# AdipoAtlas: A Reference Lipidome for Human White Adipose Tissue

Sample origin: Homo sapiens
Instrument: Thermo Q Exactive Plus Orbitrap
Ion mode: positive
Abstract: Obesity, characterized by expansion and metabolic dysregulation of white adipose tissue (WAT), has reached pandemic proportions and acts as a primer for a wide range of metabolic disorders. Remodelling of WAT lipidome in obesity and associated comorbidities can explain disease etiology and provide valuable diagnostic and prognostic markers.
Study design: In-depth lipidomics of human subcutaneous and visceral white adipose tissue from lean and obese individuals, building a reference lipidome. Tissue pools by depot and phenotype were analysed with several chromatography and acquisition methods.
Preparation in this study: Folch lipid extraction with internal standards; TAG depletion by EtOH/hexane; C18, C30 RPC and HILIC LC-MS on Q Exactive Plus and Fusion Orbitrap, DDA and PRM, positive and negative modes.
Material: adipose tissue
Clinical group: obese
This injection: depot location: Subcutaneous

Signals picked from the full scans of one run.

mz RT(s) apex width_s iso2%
103.956 988 8.2e5 3 -
141.000 988 4.2e6 5 -
159.011 988 1.8e6 49 -
159.030 988 9.3e5 19 -
214.084 989 1.2e6 15 -
722.512 989 1.3e6 11 -
779.543 989 1.0e6 10 -
756.540 989 8.3e5 14 -
606.509 989 7.0e5 9 -
792.590 990 1.5e6 14 -
748.527 990 5.6e5 12 -
232.119 991 7.9e5 8 -
101.079 992 7.2e5 77 -
785.578 992 5.1e6 9 -
782.606 992 1.3e6 6 -
811.594 992 1.1e6 13 -
700.572 992 6.4e5 7 -
766.574 993 2.7e6 15 -
195.640 993 5.8e5 11 -
780.045 993 1.2e6 11 -
810.591 994 5.9e6 13 -
627.534 994 2.2e6 9 15
904.590 994 1.3e6 9 -
805.052 994 1.1e6 8 -
820.524 994 1.3e6 12 -
786.580 994 7.4e5 8 -
887.564 994 7.2e5 10 25
141.000 995 4.3e6 5 -
118.065 995 2.1e6 9 -
872.538 996 2.2e6 12 -
821.528 996 6.8e5 11 -
118.065 997 2.0e6 2 -
114.092 997 1.3e6 8 -
103.956 997 9.4e5 15 -
830.566 998 3.6e6 12 -
149.023 998 1.9e6 15 -
214.095 998 1.1e6 12 -
141.000 999 4.6e6 4 -
520.436 999 7.2e5 10 -
214.084 1000 1.4e6 10 -
578.512 1000 2.4e6 9 9
792.551 1000 9.1e5 9 -
717.590 1001 1.4e6 15 15
558.537 1001 9.5e5 10 -
1336.075 1001 8.4e5 8 36
171.149 1001 8.2e5 78 -
754.574 1001 6.0e5 10 -
214.095 1002 1.1e6 9 -
118.065 1003 2.2e6 12 -
557.533 1003 5.4e6 10 -
834.600 1003 1.9e6 18 -
125.986 1005 8.1e5 54 -
149.023 1005 1.6e6 9 -
102.092 1006 4.6e6 9 -
740.522 1006 3.4e6 8 12
766.538 1006 1.8e6 9 -
759.601 1006 8.8e5 10 -
1159.332 1006 8.5e5 10 -
1172.339 1006 6.1e5 10 -
184.073 1006 5.6e6 8 -
610.184 1006 1.3e6 9 -
189.640 1006 1.2e6 12 -
632.525 1006 8.3e5 9 -
524.504 1006 5.9e5 6 -
146.980 1007 2.7e6 3 -
707.597 1007 1.7e6 11 -
816.590 1007 1.7e6 13 18
769.560 1007 8.5e5 9 -
214.095 1008 1.4e6 13 -
141.000 1008 4.9e6 6 -
159.030 1008 9.3e5 12 -
144.982 1009 5.8e6 6 -
214.084 1009 1.1e6 5 -
728.575 1009 8.6e5 15 -
160.023 1009 6.7e5 7 -
159.011 1010 1.8e6 8 -
781.052 1011 2.8e6 16 -
793.558 1011 1.1e6 15 -
806.566 1011 5.1e6 39 -
159.030 1012 1.0e6 6 -
214.094 1012 9.1e5 6 -
158.154 1012 8.8e5 43 -
114.092 1014 1.5e6 12 -
848.538 1014 4.6e6 11 15
807.570 1014 2.2e6 39 -
796.524 1014 2.2e6 18 -
727.572 1014 2.2e6 14 -
164.013 1014 7.9e5 3 -
838.509 1014 6.9e5 7 28
812.557 1014 5.8e5 18 -
874.553 1015 8.9e5 17 -
794.563 1015 7.1e5 13 -
118.065 1016 2.2e6 8 -
214.084 1016 1.3e6 16 -
141.000 1017 4.3e6 13 -
214.095 1017 1.2e6 9 -
160.023 1017 6.1e5 4 -
105.954 1017 5.6e5 38 -
118.065 1018 2.0e6 2 -
535.433 1018 1.5e6 6 -
716.522 1018 1.4e6 10 -
149.023 1019 1.9e6 6 -
496.444 1019 6.8e5 8 -
146.980 1019 3.1e6 12 -
742.537 1019 1.2e6 13 -
164.013 1019 7.9e5 17 -
561.449 1020 2.8e6 8 9
530.478 1020 1.7e6 9 -
495.441 1020 2.0e6 9 -
102.092 1021 3.8e6 8 -
748.527 1021 2.4e6 10 11
778.072 1021 9.4e5 7 -
797.588 1021 9.1e5 6 -
844.585 1021 8.9e5 19 -
701.409 1021 7.8e5 10 -
686.438 1021 1.1e6 12 -
146.980 1022 2.8e6 8 -
232.120 1022 9.4e5 32 -
739.572 1022 8.2e5 11 -
843.582 1023 1.9e6 12 -
774.542 1023 6.1e5 11 -
776.598 1024 5.7e6 16 5
717.590 1024 5.5e6 11 12
521.456 1024 3.3e6 14 -
685.435 1024 2.3e6 12 -
753.648 1024 8.9e5 3 -
776.096 1024 7.7e5 10 -
144.982 1025 5.5e6 3 -
118.065 1025 2.1e6 10 -
214.084 1025 1.4e6 6 -
556.493 1025 6.0e6 13 7
1342.927 1026 8.1e5 7 38
782.075 1026 8.1e5 10 -
214.084 1027 1.3e6 5 -
144.982 1027 5.1e6 2 -
522.524 1027 2.7e6 9 -
748.576 1027 1.1e6 15 -
753.648 1027 1.0e6 5 -
774.589 1027 9.0e5 23 -
757.624 1027 5.6e5 10 -
214.095 1028 1.2e6 9 -
766.610 1028 7.9e5 9 -
811.604 1028 3.7e6 18 -
144.982 1029 5.1e6 2 -
125.986 1029 7.8e5 10 -
215.095 1029 6.2e5 3 -
184.073 1029 4.4e6 7 -
523.528 1029 9.7e5 9 -
794.596 1030 4.3e6 11 -
548.540 1030 6.7e5 9 -
805.533 1032 6.9e5 13 -
144.982 1033 5.9e6 6 -
118.065 1033 2.1e6 9 -
768.551 1034 6.9e5 15 -
149.023 1034 1.8e6 6 -
214.084 1034 1.4e6 17 -
856.543 1034 1.1e6 13 -
160.023 1034 7.3e5 17 -
141.000 1035 4.6e6 7 -
212.074 1035 2.3e6 70 -
159.030 1035 1.1e6 47 -
215.095 1035 5.5e5 5 -
159.011 1036 2.1e6 23 -
814.571 1036 3.0e6 16 -
804.530 1036 1.1e6 15 -
796.584 1038 2.7e6 11 18
815.575 1038 1.7e6 15 -
711.566 1038 8.7e5 8 -
587.464 1038 3.3e6 10 8
818.605 1038 1.9e6 24 -
738.540 1038 1.1e6 11 -
603.438 1038 6.3e5 8 -
744.590 1038 6.2e5 4 -
547.472 1039 1.9e6 18 10
692.559 1039 1.9e6 13 -
674.511 1039 5.7e5 10 -
144.982 1040 6.0e6 4 -
141.000 1040 5.0e6 8 -
160.023 1040 7.1e5 8 -
118.065 1041 2.1e6 4 -
693.562 1041 7.3e5 15 -
746.509 1041 3.3e6 11 -
751.546 1042 4.1e6 13 -
214.095 1042 1.2e6 13 -
718.575 1046 4.1e6 17 12
573.487 1046 9.2e5 11 -
772.525 1046 1.1e6 13 17
752.549 1046 1.0e6 11 -
798.600 1046 7.9e5 32 22
608.525 1047 5.7e6 11 -
816.587 1047 2.7e6 17 -
184.073 1047 2.5e6 8 -
613.480 1047 2.5e6 16 -
780.530 1047 9.4e5 13 14
159.011 1048 1.9e6 5 -
141.000 1049 5.0e6 5 -
118.065 1049 2.3e6 5 -
160.023 1049 7.4e5 15 -
149.023 1049 1.9e6 10 -
614.483 1049 9.4e5 16 -
